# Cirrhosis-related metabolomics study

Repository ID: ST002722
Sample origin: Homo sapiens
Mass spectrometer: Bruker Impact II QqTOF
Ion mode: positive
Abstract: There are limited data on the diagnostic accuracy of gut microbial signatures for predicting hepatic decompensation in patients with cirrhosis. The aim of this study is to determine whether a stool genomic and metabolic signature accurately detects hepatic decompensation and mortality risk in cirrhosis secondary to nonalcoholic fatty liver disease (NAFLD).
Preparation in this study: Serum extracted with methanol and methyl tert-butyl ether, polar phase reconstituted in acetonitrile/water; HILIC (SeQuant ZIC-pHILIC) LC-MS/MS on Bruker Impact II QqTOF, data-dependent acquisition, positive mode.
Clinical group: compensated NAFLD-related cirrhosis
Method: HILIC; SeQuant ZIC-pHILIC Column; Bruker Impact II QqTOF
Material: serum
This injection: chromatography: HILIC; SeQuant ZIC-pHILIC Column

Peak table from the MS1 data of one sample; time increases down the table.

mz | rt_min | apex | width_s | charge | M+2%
940.998 | 18.02 | 1.8e3 | 15 | - | -
818.980 | 18.02 | 8.7e2 | 15 | - | -
967.996 | 18.02 | 7.7e2 | 12 | - | -
128.954 | 18.02 | 6.2e2 | 59 | - | -
994.988 | 18.02 | 5.1e2 | 20 | - | -
926.987 | 18.06 | 2.0e3 | 15 | - | -
956.967 | 18.06 | 1.0e3 | 18 | - | -
344.984 | 18.06 | 8.2e2 | 47 | - | -
770.975 | 18.06 | 8.2e2 | 18 | - | -
874.970 | 18.12 | 2.4e3 | 18 | 1 | -
352.961 | 18.12 | 1.4e3 | 35 | - | -
748.957 | 18.12 | 1.1e3 | 20 | - | -
533.945 | 18.12 | 9.6e2 | 23 | - | -
654.971 | 18.12 | 8.5e2 | 23 | - | -
188.954 | 18.16 | 2.1e3 | 29 | - | -
808.940 | 18.16 | 1.8e3 | 20 | - | -
890.942 | 18.16 | 1.2e3 | 12 | - | -
942.961 | 18.16 | 1.0e3 | 15 | - | -
830.969 | 18.16 | 8.6e2 | 18 | - | -
958.921 | 18.16 | 6.0e2 | 15 | - | -
220.943 | 18.21 | 2.3e3 | 29 | - | -
876.926 | 18.21 | 1.4e3 | 15 | - | -
584.955 | 18.21 | 1.3e3 | 26 | - | -
384.948 | 18.21 | 1.3e3 | 20 | - | -
534.941 | 18.21 | 1.2e3 | 20 | - | -
728.928 | 18.21 | 9.5e2 | 12 | - | -
742.910 | 18.21 | 8.8e2 | 20 | - | -
219.947 | 18.21 | 8.3e2 | 31 | - | -
906.914 | 18.21 | 5.7e2 | 15 | - | -
928.944 | 18.21 | 4.6e2 | 15 | - | -
868.950 | 18.21 | 4.5e2 | 12 | - | -
712.923 | 18.26 | 2.3e3 | 17 | - | -
794.922 | 18.26 | 1.7e3 | 14 | - | -
518.926 | 18.26 | 1.6e3 | 26 | - | -
318.920 | 18.26 | 1.6e3 | 22 | - | -
660.906 | 18.26 | 1.6e3 | 20 | - | -
368.934 | 18.26 | 1.4e3 | 28 | - | -
502.949 | 18.26 | 1.4e3 | 26 | - | -
682.930 | 18.26 | 1.3e3 | 23 | - | -
600.930 | 18.26 | 1.2e3 | 23 | - | -
824.910 | 18.26 | 1.2e3 | 15 | - | -
862.914 | 18.26 | 9.4e2 | 17 | - | -
288.929 | 18.26 | 9.2e2 | 20 | - | -
666.955 | 18.26 | 8.8e2 | 20 | - | -
698.904 | 18.26 | 8.7e2 | 25 | - | -
496.904 | 18.31 | 1.6e3 | 22 | - | -
534.899 | 18.31 | 1.4e3 | 22 | - | -
550.913 | 18.31 | 1.2e3 | 20 | - | -
698.911 | 18.31 | 1.0e3 | 25 | - | -
580.906 | 18.31 | 9.5e2 | 15 | - | -
632.916 | 18.31 | 8.8e2 | 15 | - | -
796.882 | 18.31 | 8.2e2 | 20 | - | -
578.906 | 18.36 | 1.9e3 | 23 | - | -
564.890 | 18.36 | 1.9e3 | 22 | - | -
616.903 | 18.36 | 1.5e3 | 20 | - | -
646.895 | 18.36 | 1.4e3 | 19 | - | -
728.895 | 18.36 | 1.2e3 | 19 | - | -
482.927 | 18.36 | 1.1e3 | 23 | - | -
400.922 | 18.36 | 8.4e2 | 25 | - | -
632.877 | 18.36 | 8.0e2 | 13 | - | -
383.952 | 18.36 | 7.3e2 | 23 | - | -
566.886 | 18.36 | 7.0e2 | 21 | - | -
714.879 | 18.36 | 6.5e2 | 17 | - | -
482.885 | 18.41 | 1.2e3 | 21 | - | -
106.951 | 18.41 | 1.2e3 | 35 | - | -
496.899 | 18.41 | 1.1e3 | 28 | - | -
550.874 | 18.41 | 8.5e2 | 21 | - | -
468.912 | 18.41 | 8.1e2 | 25 | - | -
414.899 | 18.41 | 7.8e2 | 21 | - | -
744.869 | 18.41 | 7.6e2 | 16 | - | -
360.958 | 18.41 | 5.9e2 | 29 | - | -
648.899 | 18.41 | 5.7e2 | 14 | - | -
416.897 | 18.41 | 4.4e2 | 10 | - | -
204.928 | 18.45 | 1.7e3 | 31 | - | -
384.908 | 18.45 | 1.6e3 | 19 | - | -
332.894 | 18.45 | 1.1e3 | 14 | - | -
288.889 | 18.45 | 9.5e2 | 15 | - | -
436.924 | 18.45 | 8.9e2 | 26 | - | -
236.916 | 18.45 | 8.3e2 | 18 | - | -
400.882 | 18.45 | 6.4e2 | 13 | - | -
318.878 | 18.45 | 6.3e2 | 12 | - | -
140.938 | 18.45 | 5.4e2 | 17 | - | -
124.924 | 18.49 | 1.2e3 | 20 | - | -
536.859 | 18.49 | 4.9e2 | 11 | - | -
302.905 | 18.50 | 2.2e3 | 31 | - | -
272.914 | 18.52 | 7.8e2 | 22 | - | -
156.043 | 18.53 | 2.4e3 | 43 | - | -
468.871 | 18.53 | 6.4e2 | 13 | - | -
580.860 | 18.53 | 5.7e2 | 13 | - | -
452.898 | 18.57 | 6.8e2 | 6 | - | -
220.902 | 18.58 | 9.2e2 | 18 | - | -
318.878 | 18.58 | 8.0e2 | 2 | - | -
304.902 | 18.60 | 6.5e2 | 18 | - | -
360.958 | 18.60 | 4.3e2 | 3 | - | -
173.986 | 18.61 | 6.3e2 | 3 | - | -
112.896 | 18.67 | 4.7e2 | 27 | - | -
175.029 | 18.67 | 5.9e2 | 5 | - | -
270.956 | 18.75 | 6.3e2 | 7 | - | -
311.201 | 18.78 | 5.3e2 | 5 | - | -
90.977 | 18.82 | 4.4e2 | 5 | - | -
